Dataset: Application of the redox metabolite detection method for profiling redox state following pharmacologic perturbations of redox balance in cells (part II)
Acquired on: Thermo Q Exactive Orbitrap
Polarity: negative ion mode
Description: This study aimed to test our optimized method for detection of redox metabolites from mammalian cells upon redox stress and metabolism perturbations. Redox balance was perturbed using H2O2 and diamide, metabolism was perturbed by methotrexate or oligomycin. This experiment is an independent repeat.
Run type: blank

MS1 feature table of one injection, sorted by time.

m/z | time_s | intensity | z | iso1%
395.152 | 228 | 1.9e4 | - | -
105.056 | 228 | 1.9e4 | - | -
231.088 | 228 | 1.9e4 | - | -
221.082 | 228 | 1.8e4 | - | -
365.177 | 228 | 1.6e4 | - | -
228.161 | 228 | 1.5e4 | - | -
458.001 | 228 | 1.5e4 | - | -
288.887 | 228 | 1.5e4 | - | -
260.129 | 230 | 2.9e4 | - | -
150.002 | 230 | 2.4e4 | - | -
426.861 | 230 | 2.0e4 | - | -
319.900 | 230 | 2.0e4 | - | -
309.102 | 230 | 2.0e4 | - | -
327.191 | 230 | 2.0e4 | - | -
251.032 | 230 | 1.9e4 | - | -
398.022 | 230 | 1.9e4 | - | -
226.109 | 230 | 1.8e4 | - | -
418.867 | 230 | 1.6e4 | - | -
136.040 | 232 | 3.6e4 | - | -
201.077 | 232 | 3.2e4 | - | -
277.145 | 232 | 2.9e4 | - | -
223.109 | 232 | 2.8e4 | - | -
137.987 | 232 | 2.8e4 | - | -
162.067 | 232 | 2.6e4 | - | -
242.104 | 232 | 2.6e4 | - | -
132.057 | 232 | 2.3e4 | - | -
250.948 | 232 | 1.8e4 | - | -
130.041 | 232 | 1.8e4 | - | -
96.985 | 232 | 1.8e4 | - | -
180.067 | 232 | 1.8e4 | - | -
398.862 | 232 | 1.7e4 | - | -
145.087 | 235 | 3.3e4 | - | -
201.113 | 235 | 3.1e4 | - | -
92.025 | 235 | 2.3e4 | - | -
213.150 | 235 | 2.1e4 | - | -
298.047 | 235 | 2.0e4 | - | -
243.180 | 235 | 1.7e4 | - | -
464.992 | 235 | 1.7e4 | - | -
244.120 | 235 | 1.5e4 | - | -
115.004 | 237 | 3.1e4 | - | -
259.985 | 237 | 3.0e4 | - | -
149.010 | 237 | 2.8e4 | - | -
213.077 | 237 | 2.5e4 | - | -
93.019 | 237 | 2.0e4 | - | -
280.904 | 237 | 1.7e4 | - | -
262.153 | 237 | 1.7e4 | - | -
356.281 | 237 | 1.6e4 | - | -
365.071 | 237 | 1.5e4 | - | -
134.036 | 239 | 3.3e4 | - | -
207.012 | 239 | 2.8e4 | - | -
226.181 | 239 | 2.7e4 | - | -
152.989 | 239 | 2.7e4 | - | -
129.039 | 239 | 2.4e4 | - | -
315.255 | 239 | 2.0e4 | - | -
365.177 | 239 | 1.8e4 | - | -
221.182 | 239 | 1.6e4 | - | -
299.149 | 239 | 1.6e4 | - | -
313.910 | 239 | 1.6e4 | - | -
267.161 | 239 | 1.5e4 | - | -
99.045 | 241 | 3.7e4 | - | -
138.986 | 241 | 3.1e4 | - | -
259.977 | 241 | 2.8e4 | - | -
166.062 | 241 | 2.5e4 | - | -
133.066 | 241 | 2.4e4 | - | -
423.183 | 241 | 2.4e4 | - | -
91.030 | 241 | 2.3e4 | - | -
80.012 | 241 | 2.3e4 | - | -
207.945 | 241 | 2.1e4 | - | -
268.071 | 241 | 1.9e4 | - | -
178.062 | 241 | 1.7e4 | - | -
254.919 | 241 | 1.6e4 | - | -
272.883 | 241 | 1.6e4 | - | -
230.155 | 241 | 1.4e4 | - | -
293.195 | 241 | 1.4e4 | - | -
188.093 | 243 | 3.7e4 | - | -
103.040 | 243 | 3.1e4 | - | -
235.182 | 243 | 2.6e4 | - | -
456.940 | 243 | 2.2e4 | - | -
173.046 | 243 | 2.2e4 | - | -
229.987 | 243 | 2.2e4 | - | -
93.001 | 243 | 2.1e4 | - | -
116.072 | 243 | 2.1e4 | - | -
251.165 | 243 | 1.8e4 | - | -
199.062 | 243 | 1.8e4 | - | -
135.020 | 243 | 1.7e4 | - | -
174.041 | 243 | 1.6e4 | - | -
490.875 | 243 | 1.6e4 | - | -
258.985 | 245 | 3.7e4 | - | -
94.005 | 245 | 3.5e4 | - | -
105.989 | 245 | 3.0e4 | - | -
154.943 | 245 | 2.5e4 | - | -
125.036 | 245 | 2.2e4 | - | -
94.030 | 245 | 2.1e4 | - | -
309.102 | 245 | 2.0e4 | - | -
243.124 | 245 | 1.6e4 | - | -
299.044 | 245 | 1.5e4 | - | -
321.107 | 245 | 1.5e4 | - | -
337.185 | 245 | 1.4e4 | - | -
137.025 | 248 | 3.4e4 | - | -
194.082 | 248 | 3.2e4 | - | -
153.092 | 248 | 3.2e4 | - | -
86.025 | 248 | 2.7e4 | - | -
195.906 | 248 | 2.5e4 | - | -
180.989 | 248 | 2.4e4 | - | -
239.129 | 248 | 2.3e4 | - | -
209.091 | 248 | 2.2e4 | - | -
225.161 | 248 | 2.1e4 | - | -
149.995 | 248 | 1.9e4 | - | -
271.228 | 248 | 1.8e4 | - | -
255.160 | 248 | 1.7e4 | - | -
299.150 | 248 | 1.7e4 | - | -
295.138 | 248 | 1.6e4 | - | -
423.235 | 248 | 1.5e4 | - | -
243.160 | 248 | 1.5e4 | - | -
234.150 | 250 | 2.9e4 | - | -
108.045 | 250 | 2.5e4 | - | -
250.948 | 250 | 2.2e4 | - | -
100.040 | 250 | 2.0e4 | - | -
299.259 | 250 | 1.8e4 | - | -
133.041 | 252 | 3.1e4 | - | -
215.093 | 252 | 2.2e4 | - | -
231.088 | 252 | 2.0e4 | - | -
224.916 | 252 | 1.9e4 | - | -
428.311 | 252 | 1.6e4 | - | -
319.900 | 252 | 1.5e4 | - | -
492.872 | 252 | 1.4e4 | - | -
464.992 | 253 | 1.5e4 | - | -
131.071 | 254 | 2.9e4 | - | -
136.052 | 254 | 2.9e4 | - | -
249.171 | 254 | 2.7e4 | - | -
137.967 | 254 | 2.1e4 | - | -
241.109 | 254 | 2.1e4 | - | -
365.165 | 254 | 2.0e4 | - | -
223.077 | 254 | 2.0e4 | - | -
377.143 | 254 | 1.9e4 | - | -
266.151 | 254 | 1.8e4 | - | -
276.932 | 254 | 1.8e4 | - | -
345.868 | 254 | 1.8e4 | - | -
353.216 | 254 | 1.7e4 | - | -
275.013 | 254 | 1.4e4 | - | -
88.040 | 256 | 2.6e4 | - | -
257.240 | 256 | 2.5e4 | - | -
311.223 | 256 | 2.3e4 | - | -
227.093 | 256 | 2.3e4 | - | -
313.079 | 256 | 2.1e4 | - | -
252.091 | 256 | 2.0e4 | - | -
207.945 | 256 | 2.0e4 | - | -
221.082 | 256 | 1.9e4 | - | -
243.124 | 256 | 1.8e4 | - | -
176.047 | 256 | 1.8e4 | - | -
93.018 | 256 | 1.8e4 | - | -
295.207 | 256 | 1.7e4 | - | -
257.925 | 256 | 1.7e4 | - | -
254.076 | 256 | 1.7e4 | - | -
329.234 | 256 | 1.6e4 | - | -
178.992 | 256 | 1.6e4 | - | -
229.145 | 256 | 1.5e4 | - | -
321.107 | 256 | 1.5e4 | - | -
207.103 | 259 | 3.7e4 | - | -
112.040 | 259 | 3.1e4 | - | -
94.030 | 259 | 2.4e4 | - | -
394.851 | 259 | 2.2e4 | - | -
323.169 | 259 | 2.1e4 | - | -
127.897 | 259 | 1.9e4 | - | -
153.031 | 259 | 1.9e4 | - | -
309.280 | 259 | 1.7e4 | - | -
313.174 | 259 | 1.6e4 | - | -
316.891 | 259 | 1.6e4 | - | -
351.162 | 259 | 1.6e4 | - | -
281.902 | 259 | 1.5e4 | - | -
211.134 | 261 | 3.4e4 | - | -
121.041 | 261 | 3.3e4 | - | -
398.022 | 261 | 2.2e4 | - | -
245.039 | 261 | 1.7e4 | - | -
315.056 | 261 | 1.6e4 | - | -
191.020 | 261 | 1.5e4 | - | -
132.020 | 261 | 1.5e4 | - | -
243.180 | 261 | 1.5e4 | - | -
239.202 | 262 | 1.5e4 | - | -
223.134 | 263 | 3.3e4 | - | -
207.012 | 263 | 3.3e4 | - | -
132.057 | 263 | 2.5e4 | - | -
116.072 | 263 | 2.4e4 | - | -
227.129 | 263 | 2.3e4 | - | -
251.165 | 263 | 2.2e4 | - | -
225.150 | 263 | 2.1e4 | - | -
273.917 | 263 | 2.1e4 | - | -
175.063 | 263 | 2.1e4 | - | -
341.206 | 263 | 1.6e4 | - | -
212.075 | 263 | 1.6e4 | - | -
227.166 | 263 | 1.5e4 | - | -
191.108 | 265 | 3.5e4 | - | -
107.934 | 265 | 3.4e4 | - | -
141.056 | 265 | 2.7e4 | - | -
134.036 | 265 | 2.5e4 | - | -
313.239 | 265 | 2.0e4 | - | -
166.062 | 265 | 2.0e4 | - | -
74.033 | 265 | 1.9e4 | - | -
213.143 | 265 | 1.9e4 | - | -
212.003 | 265 | 1.6e4 | - | -
